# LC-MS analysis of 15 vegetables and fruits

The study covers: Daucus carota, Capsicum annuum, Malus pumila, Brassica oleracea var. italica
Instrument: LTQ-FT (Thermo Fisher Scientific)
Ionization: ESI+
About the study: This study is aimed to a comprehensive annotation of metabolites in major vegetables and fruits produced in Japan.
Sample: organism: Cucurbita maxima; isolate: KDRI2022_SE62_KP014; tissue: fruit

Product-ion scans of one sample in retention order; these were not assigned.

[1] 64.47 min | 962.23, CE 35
mz                norm. int. (%)
-----------------------------------
735.64            100
847.26            9
922.62            66
923.95            58
938.00            43
946.87            23

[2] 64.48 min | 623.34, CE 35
mz                norm. int. (%)
-----------------------------------
210.13            7
369.29            9
425.37            18
443.27            100
461.11            73
462.59            12
577.33            11
587.18            11
605.17            23
606.41            6

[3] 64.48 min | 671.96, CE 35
mz                norm. int. (%)
-----------------------------------
339.82            37
368.25            27
525.06            30
581.42            59
590.64            53
610.26            83
612.32            38
639.31            37
653.11            48
653.87            100

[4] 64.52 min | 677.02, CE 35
mz                norm. int. (%)
-----------------------------------
359.38            26
371.16            35
541.26            26
547.34            39
612.25            31
627.48            66
628.55            39
632.49            80
644.10            70
658.21            100

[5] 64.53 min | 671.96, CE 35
mz                norm. int. (%)
-----------------------------------
283.09            21
367.95            20
581.34            20
592.12            22
613.51            20
635.30            38
639.28            27
640.28            26
653.05            100
654.06            40

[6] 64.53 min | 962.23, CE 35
mz                norm. int. (%)
-----------------------------------
622.86            29
800.35            41
933.65            71
935.78            48
943.64            100

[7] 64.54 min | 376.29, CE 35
mz                norm. int. (%)
-----------------------------------
132.75            16
285.62            19
313.20            17
327.10            62
332.58            17
334.96            15
340.43            33
341.22            70
358.12            80
359.09            100

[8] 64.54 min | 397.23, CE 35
mz                norm. int. (%)
-----------------------------------
227.01            7
253.05            5
271.23            5
290.89            5
306.73            8
323.13            7
361.10            9
378.58            6
379.24            100
380.28            16

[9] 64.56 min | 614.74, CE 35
mz                norm. int. (%)
-----------------------------------
447.46            23
478.28            35
491.12            26
495.20            24
539.54            33
542.04            33
555.10            41
568.18            23
578.50            32
596.18            100

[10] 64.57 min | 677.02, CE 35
mz                norm. int. (%)
-----------------------------------
395.03            18
432.47            16
486.09            36
611.03            17
616.64            15
640.78            22
644.38            28
658.36            100
659.36            22
669.51            17

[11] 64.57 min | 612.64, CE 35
mz                norm. int. (%)
-----------------------------------
380.75            18
501.00            29
552.17            36
553.23            28
565.98            27
577.47            34
585.49            29
591.01            59
594.20            74
595.06            100

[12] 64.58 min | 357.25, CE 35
mz                norm. int. (%)
-----------------------------------
245.23            4
315.78            3
321.15            5
339.27            100
